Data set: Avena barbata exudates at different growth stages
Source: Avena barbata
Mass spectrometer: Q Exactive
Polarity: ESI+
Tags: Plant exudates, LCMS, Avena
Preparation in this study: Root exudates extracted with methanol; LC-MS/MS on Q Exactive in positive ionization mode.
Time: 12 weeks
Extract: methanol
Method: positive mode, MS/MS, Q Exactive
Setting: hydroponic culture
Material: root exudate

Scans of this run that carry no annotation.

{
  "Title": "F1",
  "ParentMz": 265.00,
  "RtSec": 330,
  "mz_values": [241.9884,223.9778,256.0041,237.9932,196.9669,251.9839],
  "intensity_values": [100,62,34,3,2,2]
}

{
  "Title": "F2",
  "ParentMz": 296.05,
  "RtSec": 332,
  "mz_values": [250.9887,269.0360,184.0195,240.0824,241.9892,261.0609,223.9764,97.0294,132.8765,88.0767,125.9423],
  "intensity_values": [100,66,31,14,7,6,6,5,4,3,3]
}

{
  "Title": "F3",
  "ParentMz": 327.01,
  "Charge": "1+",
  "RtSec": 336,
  "mz_values": [98.9851,174.9929,251.0010,164.0940,327.0082,173.0601],
  "intensity_values": [100,54,19,3,3,1]
}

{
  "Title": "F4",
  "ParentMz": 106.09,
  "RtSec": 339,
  "mz_values": [106.0871,58.0663,89.0845,88.0766,59.0696,62.0612,64.9284],
  "intensity_values": [100,68,11,8,2,1,1]
}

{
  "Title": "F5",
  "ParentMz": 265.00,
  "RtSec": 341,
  "mz_values": [241.9884,223.9777,256.0041,237.9930,196.9668,214.9768,251.9839],
  "intensity_values": [100,65,35,3,2,2,2]
}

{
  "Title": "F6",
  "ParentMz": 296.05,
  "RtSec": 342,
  "mz_values": [250.9892,269.0357,184.0202,97.0292,261.0621,240.0826,241.9897,88.0768,201.0407,223.9779,215.0765,291.1282,87.0448,115.9684,122.0728,158.1827,50.9820],
  "intensity_values": [100,80,36,30,23,19,5,5,5,5,4,4,3,3,3,3,3]
}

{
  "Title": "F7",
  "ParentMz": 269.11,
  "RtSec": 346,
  "mz_values": [250.9889,251.1034,233.0928,241.9883,191.0821,251.9903,223.9771,136.0623,177.0559,221.0934,253.1294,103.0397],
  "intensity_values": [100,38,19,18,13,12,10,9,7,3,3,3]
}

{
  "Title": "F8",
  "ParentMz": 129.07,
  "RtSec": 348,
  "mz_values": [111.0561,82.0536,87.0676,83.0614,129.0665,74.0975,112.0595,57.0710,88.0516,66.0349,55.0553,84.0452,112.0766,85.0406,83.0501,83.0863],
  "intensity_values": [100,14,11,8,8,4,4,4,3,3,2,2,2,1,1,1]
}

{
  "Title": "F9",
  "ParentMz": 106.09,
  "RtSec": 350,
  "mz_values": [106.0870,58.0662,89.0844,88.0766,59.0696,62.0612],
  "intensity_values": [100,72,12,8,1,1]
}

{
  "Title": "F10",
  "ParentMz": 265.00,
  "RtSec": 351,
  "mz_values": [241.9882,223.9776,256.0039,196.9665,237.9925,251.9842,247.1296,214.9783],
  "intensity_values": [100,65,35,2,2,2,1,1]
}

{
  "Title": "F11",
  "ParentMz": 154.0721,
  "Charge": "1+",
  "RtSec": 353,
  "mz_values": [154.0728,126.0780,136.0623,95.0612,112.0762,58.0662,109.0518,137.0461,59.0740,127.0816,149.9721,85.0770,72.0818,95.0501],
  "intensity_values": [100,64,21,6,2,2,2,2,2,1,1,1,1,1]
}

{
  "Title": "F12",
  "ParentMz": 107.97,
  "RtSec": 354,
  "mz_values": [59.0695,58.0663,80.0503,90.0877,79.0555,107.9673],
  "intensity_values": [100,61,18,16,14,10]
}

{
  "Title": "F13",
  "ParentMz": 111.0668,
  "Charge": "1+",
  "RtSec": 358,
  "mz_values": [111.0673,70.0410,82.0535,83.0614,66.0349,56.0505,69.0710,81.0458,70.0660,55.0554,94.0411,95.0610],
  "intensity_values": [100,92,27,21,9,3,3,3,2,2,1,1]
}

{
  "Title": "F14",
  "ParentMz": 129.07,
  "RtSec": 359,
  "mz_values": [111.0561,82.0535,83.0614,87.0675,84.0817,129.0665,112.0595,88.0512,74.0974,88.0767,85.0405,57.0709,84.0455,66.0348,83.0863,55.0553,112.0523],
  "intensity_values": [100,13,12,9,7,7,4,3,2,2,2,2,2,1,1,1,1]
}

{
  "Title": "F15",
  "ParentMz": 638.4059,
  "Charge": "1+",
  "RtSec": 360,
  "mz_values": [638.4070,152.0712,134.0606,205.1597,153.0747,135.0642,151.0635,469.3348,451.3220,441.3389,187.1491,223.1702,175.1492],
  "intensity_values": [100,92,69,4,4,3,3,3,3,2,1,1,1]
}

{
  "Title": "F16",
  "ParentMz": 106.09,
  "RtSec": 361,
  "mz_values": [106.0870,58.0662,89.0844,88.0766,62.0612,59.0695],
  "intensity_values": [100,75,13,8,1,1]
}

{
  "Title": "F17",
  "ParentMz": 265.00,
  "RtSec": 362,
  "mz_values": [241.9883,223.9776,256.0040,185.1732,196.9666,237.9928,251.9844,184.1705,214.9777,242.9910],
  "intensity_values": [100,69,35,3,3,2,2,1,1,1]
}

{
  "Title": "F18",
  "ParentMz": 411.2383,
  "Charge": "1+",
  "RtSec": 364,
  "mz_values": [393.2287,411.2399,357.2077,375.2184,219.1022,339.1959,191.1437,231.1388,173.1335,175.1491,203.1438,327.1968,311.2037,345.2067,185.1326,394.2307,221.1535,249.1485,187.1489,145.1022,299.1653,167.1075,147.1177,99.0450,121.1018,119.0864,213.1281,205.1598],
  "intensity_values": [100,76,64,53,45,34,31,23,23,23,22,19,17,16,15,14,14,14,13,13,13,12,12,11,11,10,10,10]
}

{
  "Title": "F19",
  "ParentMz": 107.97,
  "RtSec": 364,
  "mz_values": [59.0696,58.0663,90.0877,89.0799,67.0553,80.0502,79.0552,107.9671,60.0729],
  "intensity_values": [100,59,20,13,2,1,1,1,1]
}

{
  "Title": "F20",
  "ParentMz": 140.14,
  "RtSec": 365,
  "mz_values": [112.0877,85.0770,58.0663,98.0722,140.1440,71.0614,113.0467,70.0410],
  "intensity_values": [100,53,40,29,10,9,5,2]
}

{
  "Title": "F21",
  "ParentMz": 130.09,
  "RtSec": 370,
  "mz_values": [84.0818,57.0711,71.0866,130.0869,74.0975,53.0034,114.0921,85.0851,87.0673,88.0767,72.0900,84.0454,58.0744,88.0515,111.0560,86.0975,112.0403,100.0767],
  "intensity_values": [100,99,95,81,5,4,4,4,4,3,3,2,2,2,2,2,1,1]
}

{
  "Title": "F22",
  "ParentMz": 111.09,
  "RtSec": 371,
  "mz_values": [111.0925,70.0411,83.0614,95.0248,69.0458,70.0662,96.0692,69.0709,94.0410,55.0553,56.0506],
  "intensity_values": [100,38,18,9,4,2,2,2,2,1,1]
}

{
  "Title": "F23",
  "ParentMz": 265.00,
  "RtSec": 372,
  "mz_values": [241.9884,223.9777,256.0041,237.9940,251.9845,196.9658,214.9779],
  "intensity_values": [100,64,36,2,2,2,2]
}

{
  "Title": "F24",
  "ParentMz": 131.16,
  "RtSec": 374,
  "mz_values": [57.0710,71.0866,84.0818,72.0899,58.0744,60.0455,85.0851,86.0974,53.0034,131.1630,114.0921,88.0768],
  "intensity_values": [100,95,25,11,11,5,5,4,4,3,3,2]
}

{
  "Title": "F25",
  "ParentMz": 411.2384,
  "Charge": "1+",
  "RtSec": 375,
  "mz_values": [393.2288,411.2404,357.2073,375.2182,219.1022,191.1438,339.1966,173.1331,203.1437,231.1391,327.1964,175.1488,185.1332,394.2316,311.2004,221.1536,329.2126,345.2091,145.1015,133.1017,187.1489,249.1486,119.0863,147.1175,167.1077,109.0654,237.1131,121.1021],
  "intensity_values": [100,70,56,43,37,33,26,25,24,24,17,16,16,14,13,13,13,12,12,11,11,11,10,10,10,10,8,8]
}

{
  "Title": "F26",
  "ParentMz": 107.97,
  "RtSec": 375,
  "mz_values": [59.0697,58.0663,90.0877,89.0799,90.0815,60.0729,91.0888,89.0846,88.0765],
  "intensity_values": [100,61,20,13,3,2,2,2,2]
}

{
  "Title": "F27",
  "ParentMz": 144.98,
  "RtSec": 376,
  "mz_values": [121.9669,62.9302,103.9564,144.9827,84.0817,58.0662,85.0295,88.0767],
  "intensity_values": [100,12,7,5,3,3,2,1]
}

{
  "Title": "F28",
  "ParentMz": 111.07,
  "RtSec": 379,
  "mz_values": [111.0674,70.0411,83.0614,96.0691,70.0661,95.0249,69.0709,56.0506,55.0553,84.0647],
  "intensity_values": [100,98,75,10,5,4,3,3,3,3]
}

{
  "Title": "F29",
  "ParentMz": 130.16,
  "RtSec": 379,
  "mz_values": [84.0818,57.0710,71.0866,130.1597,85.0850,58.0743,53.0033,72.0899],
  "intensity_values": [100,89,84,18,4,3,2,1]
}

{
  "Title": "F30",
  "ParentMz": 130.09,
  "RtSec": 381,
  "mz_values": [84.0817,130.0869,57.0710,71.0866,85.0849,72.0898],
  "intensity_values": [100,72,34,32,4,1]
}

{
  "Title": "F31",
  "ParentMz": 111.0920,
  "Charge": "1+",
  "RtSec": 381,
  "mz_values": [111.0925,70.0411,83.0613,69.0709,70.0662,94.0409,84.0455,96.0691,55.0554,95.0249,56.0506,69.0458,67.0298],
  "intensity_values": [100,81,14,4,3,3,2,2,2,1,1,1,1]
}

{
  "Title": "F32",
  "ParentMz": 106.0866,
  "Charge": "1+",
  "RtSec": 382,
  "mz_values": [106.0871,58.0663,89.0845,88.0766,62.0611,59.0697],
  "intensity_values": [100,76,12,9,1,1]
}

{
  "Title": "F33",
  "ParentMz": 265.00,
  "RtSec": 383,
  "mz_values": [241.9883,223.9777,256.0040,196.9667,251.9843,237.9933,214.9774,242.9904],
  "intensity_values": [100,71,34,3,2,2,2,1]
}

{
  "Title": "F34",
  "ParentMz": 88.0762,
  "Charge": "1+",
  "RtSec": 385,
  "mz_values": [88.0766,70.0662,72.0454,60.0820,58.0662,71.0694,72.0817],
  "intensity_values": [100,25,5,2,1,1,1]
}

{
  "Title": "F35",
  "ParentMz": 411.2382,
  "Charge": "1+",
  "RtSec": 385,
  "mz_values": [393.2286,411.2397,357.2073,375.2177,219.1022,191.1435,339.1972,173.1334,203.1441,231.1389,175.1491,121.1020,327.1964,311.2011,221.1528,185.1321,329.2114,145.1018,345.2066,249.1495,147.1176,394.2310,299.1648,167.1070,99.0450,119.0863,213.1279,183.0663],
  "intensity_values": [100,70,68,55,46,35,32,27,26,25,21,18,16,16,16,15,13,12,12,12,12,12,11,11,11,11,10,10]
}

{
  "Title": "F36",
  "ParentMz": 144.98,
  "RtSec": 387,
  "mz_values": [121.9669,62.0612,62.9302,83.0865,55.0554,103.9564,144.9827,58.0664,63.0646,98.0973,122.9702,80.9408,116.0716],
  "intensity_values": [100,56,12,11,9,8,5,2,2,2,1,1,1]
}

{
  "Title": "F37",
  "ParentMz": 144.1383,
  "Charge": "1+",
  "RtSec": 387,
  "mz_values": [62.0612,121.9669,83.0865,55.0554,144.1389,62.9301,103.9564,98.0971,63.0645,58.0662,84.0899,98.0609,80.9409],
  "intensity_values": [100,79,19,16,12,7,6,2,2,2,1,1,1]
}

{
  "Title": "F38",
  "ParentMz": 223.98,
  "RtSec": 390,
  "mz_values": [118.0870,182.0490,119.0906,149.0239,106.0873,223.9787,200.0176,196.9666,177.0553,136.0433,56.0506],
  "intensity_values": [100,14,8,5,4,4,3,3,3,3,2]
}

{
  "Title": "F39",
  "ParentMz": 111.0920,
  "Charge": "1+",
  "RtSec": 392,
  "mz_values": [111.0925,70.0411,70.0662,69.0709,83.0614],
  "intensity_values": [100,17,12,1,1]
}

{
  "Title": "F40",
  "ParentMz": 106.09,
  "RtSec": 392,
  "mz_values": [106.0871,58.0663,88.0767,89.0845,64.9283],
  "intensity_values": [100,81,20,13,3]
}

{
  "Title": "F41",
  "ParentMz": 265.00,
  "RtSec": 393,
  "mz_values": [241.9883,223.9777,256.0040,196.9667,237.9925,251.9848,214.9784],
  "intensity_values": [100,57,33,3,2,2,1]
}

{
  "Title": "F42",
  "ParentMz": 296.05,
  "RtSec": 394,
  "mz_values": [184.0199,86.0973,240.0828,250.9878,88.0767,269.0348,278.1137,118.0874,239.0017,88.1131,97.0295,89.0608,177.0660,125.9394,195.8683,245.7555,59.0502],
  "intensity_values": [100,55,44,27,21,17,15,13,8,6,5,4,4,4,4,4,3]
}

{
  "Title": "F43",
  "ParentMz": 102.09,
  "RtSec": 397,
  "mz_values": [102.0922,84.0818,58.0663,74.0976,74.0612,60.0455,85.0851,67.0553,56.0508,57.0709,72.0818,55.0553,59.0502],
  "intensity_values": [100,65,20,5,4,2,2,2,1,1,1,1,1]
}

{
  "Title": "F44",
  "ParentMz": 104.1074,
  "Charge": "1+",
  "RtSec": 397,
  "mz_values": [104.1078,60.0819,79.0552,58.0662,86.0973],
  "intensity_values": [100,13,4,1,1]
}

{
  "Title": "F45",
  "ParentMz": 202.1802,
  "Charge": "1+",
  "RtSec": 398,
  "mz_values": [202.1808,102.0921,62.0611,85.0658,146.1178,123.1175,103.0953],
  "intensity_values": [100,17,6,1,1,1,1]
}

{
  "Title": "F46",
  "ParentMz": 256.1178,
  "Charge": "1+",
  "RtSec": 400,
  "mz_values": [60.0455,256.1187,90.0559,177.0552,137.0603,238.1081,72.0454,191.0709,61.0489,220.0973,56.0506,221.0821],
  "intensity_values": [100,45,14,4,4,3,2,2,2,2,1,1]
}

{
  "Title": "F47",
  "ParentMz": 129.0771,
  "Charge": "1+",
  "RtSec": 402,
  "mz_values": [87.0675,70.0411,70.0662,129.0777,111.0925,84.0818,112.0766,88.0710,88.0516,59.0616,60.0455,86.0612,88.0767,71.0615,87.0926,84.0453],
  "intensity_values": [100,13,4,3,3,2,2,1,1,1,1,1,1,1,1,1]
}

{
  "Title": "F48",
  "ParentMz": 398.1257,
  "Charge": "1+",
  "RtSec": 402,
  "mz_values": [90.0923,59.0615,309.0420,74.0975,72.0819,107.9674,91.0956,60.0819,102.0920],
  "intensity_values": [100,98,23,6,5,3,2,2,1]
}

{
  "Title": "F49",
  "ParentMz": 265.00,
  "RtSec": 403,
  "mz_values": [241.9883,223.9777,256.0040,237.9933,196.9668,251.9843,214.9785],
  "intensity_values": [100,46,32,2,2,1,1]
}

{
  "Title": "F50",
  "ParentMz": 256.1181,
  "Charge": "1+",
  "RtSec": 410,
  "mz_values": [60.0455,256.1189,90.0559,137.0603,177.0553,238.1079,191.0712,220.0979,221.0821,72.0453,56.0506,61.0489],
  "intensity_values": [100,50,13,4,4,3,2,2,2,2,1,1]
}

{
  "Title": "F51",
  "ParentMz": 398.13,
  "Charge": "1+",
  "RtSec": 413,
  "mz_values": [59.0615,90.0923,309.0419,72.0818,107.9677,91.0957,202.1801],
  "intensity_values": [100,98,21,6,4,2,1]
}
